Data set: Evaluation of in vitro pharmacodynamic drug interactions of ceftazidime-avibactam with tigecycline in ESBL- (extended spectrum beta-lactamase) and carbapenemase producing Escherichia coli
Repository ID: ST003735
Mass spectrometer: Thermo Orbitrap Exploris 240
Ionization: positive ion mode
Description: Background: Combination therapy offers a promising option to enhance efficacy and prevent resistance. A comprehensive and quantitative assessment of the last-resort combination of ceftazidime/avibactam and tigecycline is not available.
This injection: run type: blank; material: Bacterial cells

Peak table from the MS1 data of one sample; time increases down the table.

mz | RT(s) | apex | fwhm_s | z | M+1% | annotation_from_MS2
453.2094 | 51 | 6.9e5 | 3 | - | - |
371.2274 | 51 | 6.0e5 | 3 | 1 | 11 |
202.2164 | 51 | 5.9e5 | 3 | 1 | 11 |
242.2841 | 51 | 5.8e5 | 4 | - | - |
305.1568 | 51 | 5.6e5 | 3 | - | - |
365.1571 | 51 | 5.5e5 | 3 | - | - |
214.2528 | 51 | 5.2e5 | 4 | - | - |
497.2355 | 51 | 4.8e5 | 3 | - | - |
216.2320 | 51 | 4.5e5 | 3 | - | - |
102.1276 | 51 | 5.9e5 | 6 | - | - | C6H16N+
195.1226 | 55 | 2.3e6 | 12 | 1 | 8 |
217.1045 | 55 | 1.1e6 | 11 | 1 | 9 |
116.0704 | 67 | 2.5e6 | 11 | - | - |
132.1017 | 67 | 9.9e5 | 8 | - | - |
116.0705 | 70 | 1.9e6 | 5 | - | - |
116.0704 | 74 | 3.5e6 | 6 | - | - |
86.0963 | 74 | 6.4e5 | 12 | - | - | C5H12N+
72.0806 | 78 | 5.4e5 | 13 | - | - |
116.0704 | 78 | 3.9e6 | 9 | - | - |
122.0810 | 78 | 1.8e6 | 12 | - | - |
166.0860 | 78 | 1.0e6 | 19 | - | - | C9H11NO2 [M+H]+
86.0963 | 78 | 7.0e5 | 6 | - | - | C5H12N+
150.0581 | 78 | 6.1e5 | 17 | - | - | Methionine, C5H11NO2S [M+H]+
132.1017 | 79 | 1.5e6 | 17 | - | - |
116.0704 | 83 | 3.1e6 | 5 | - | - |
72.0806 | 85 | 5.1e5 | 13 | 1 | 5 |
332.3306 | 86 | 6.8e6 | 31 | 1 | 23 | C23H42N [M]+
304.2994 | 86 | 3.2e6 | 31 | 1 | 21 | C21H38N [M]+
70.0650 | 86 | 6.5e5 | 32 | - | - |
150.0581 | 86 | 5.9e5 | 10 | - | - | Methionine, C5H11NO2S [M+H]+
251.1500 | 86 | 4.7e5 | 32 | - | - |
122.0810 | 88 | 1.9e6 | 12 | 1 | 5 |
432.2798 | 89 | 6.1e5 | 6 | 1 | 19 |
476.3060 | 89 | 5.2e5 | 6 | 1 | 26 |
388.2537 | 90 | 6.2e5 | 6 | 1 | 18 |
344.2274 | 90 | 5.9e5 | 6 | 1 | 15 |
283.1747 | 91 | 4.8e5 | 7 | 1 | 13 |
122.0809 | 92 | 1.7e6 | 7 | - | - |
239.1486 | 92 | 1.4e6 | 6 | 1 | 9 |
270.3150 | 93 | 7.8e6 | 4 | 1 | 17 | C18H40N+
195.1224 | 93 | 4.1e6 | 4 | 1 | 9 |
130.1587 | 93 | 1.5e6 | 4 | 1 | 7 |
242.2839 | 93 | 1.0e6 | 4 | - | - | C16H36N+
202.2162 | 93 | 7.0e5 | 3 | - | - | C12H28NO+
144.1744 | 93 | 6.1e5 | 3 | - | - | C9H22N+
216.2318 | 93 | 5.9e5 | 3 | - | - |
188.2006 | 94 | 1.9e6 | 4 | 1 | 11 | C11H26NO+
230.2475 | 94 | 5.6e5 | 5 | 1 | 17 |
186.2213 | 95 | 1.3e6 | 5 | 1 | 12 | C12H28N+
452.3213 | 95 | 8.6e5 | 32 | - | - | C22H46NO8+
132.1017 | 98 | 1.5e6 | 19 | - | - |
166.0860 | 98 | 1.1e6 | 21 | - | - | C9H11NO2 [M+H]+
118.0861 | 98 | 8.2e5 | 47 | - | - |
150.0581 | 98 | 7.0e5 | 10 | 1 | 6 | C5H11NO2S [M+H]+
120.0653 | 98 | 6.3e5 | 35 | 1 | 4 |
90.0548 | 98 | 5.6e5 | 10 | - | - |
231.1700 | 98 | 5.1e5 | 32 | 1 | 12 |
229.1544 | 99 | 5.4e5 | 34 | 1 | 12 | C11H21N2O3+
151.0962 | 100 | 9.1e5 | 4 | 1 | 6 |
174.1849 | 101 | 1.5e7 | 3 | - | - |
218.2111 | 101 | 7.2e6 | 3 | - | - |
130.1588 | 101 | 5.4e5 | 4 | - | - |
202.2163 | 101 | 4.2e5 | 4 | - | - |
60.0442 | 102 | 2.1e6 | 4 | 1 | 4 |
130.0496 | 102 | 6.4e5 | 16 | 1 | 4 |
190.1799 | 102 | 6.0e5 | 3 | 1 | 12 |
139.0500 | 102 | 5.0e5 | 4 | - | - |
210.1347 | 103 | 1.8e6 | 4 | 1 | 9 |
116.0704 | 105 | 2.0e6 | 5 | - | - | C5H10NO2+
116.0704 | 108 | 2.3e6 | 20 | - | - | C5H10NO2+
122.0809 | 111 | 8.7e5 | 5 | - | - |
116.0704 | 116 | 3.1e6 | 5 | - | - |
122.0809 | 116 | 1.2e6 | 10 | - | - |
86.0962 | 116 | 5.5e5 | 44 | - | - | C5H12N+
70.0649 | 116 | 5.0e5 | 10 | - | - |
122.0810 | 128 | 9.2e5 | 7 | - | - |
116.0704 | 129 | 2.4e6 | 13 | - | - |
116.0704 | 140 | 2.4e6 | 23 | - | - |
60.0442 | 140 | 5.5e5 | 11 | - | - |
122.0810 | 141 | 1.0e6 | 20 | - | - |
74.0963 | 141 | 6.0e5 | 8 | - | - |
139.0500 | 141 | 5.0e5 | 7 | 1 | 5 |
150.0581 | 144 | 4.3e5 | 16 | - | - | C5H11NO2S [M+H]+
60.0443 | 157 | 5.1e5 | 16 | - | - |
122.0810 | 161 | 8.6e5 | 14 | - | - |
60.0443 | 161 | 4.9e5 | 6 | - | - |
116.0704 | 168 | 2.3e6 | 12 | - | - |
60.0442 | 168 | 4.9e5 | 16 | - | - |
116.0704 | 181 | 2.5e6 | 15 | - | - |
122.0809 | 187 | 1.0e6 | 19 | - | - |
166.0860 | 188 | 7.7e5 | 63 | - | - | C9H11NO2 [M+H]+
86.0962 | 188 | 4.5e5 | 26 | - | - | C5H12N+
122.0809 | 190 | 7.7e5 | 5 | - | - |
116.0704 | 194 | 2.2e6 | 6 | - | - |
122.0809 | 194 | 9.1e5 | 6 | - | - |
118.0860 | 194 | 5.9e5 | 9 | - | - |
122.0809 | 201 | 1.1e6 | 6 | - | - |
132.1017 | 201 | 1.1e6 | 125 | - | - | C6H14NO2+
166.0860 | 201 | 8.1e5 | 47 | - | - | C9H11NO2 [M+H]+
60.0442 | 201 | 6.5e5 | 29 | - | - |
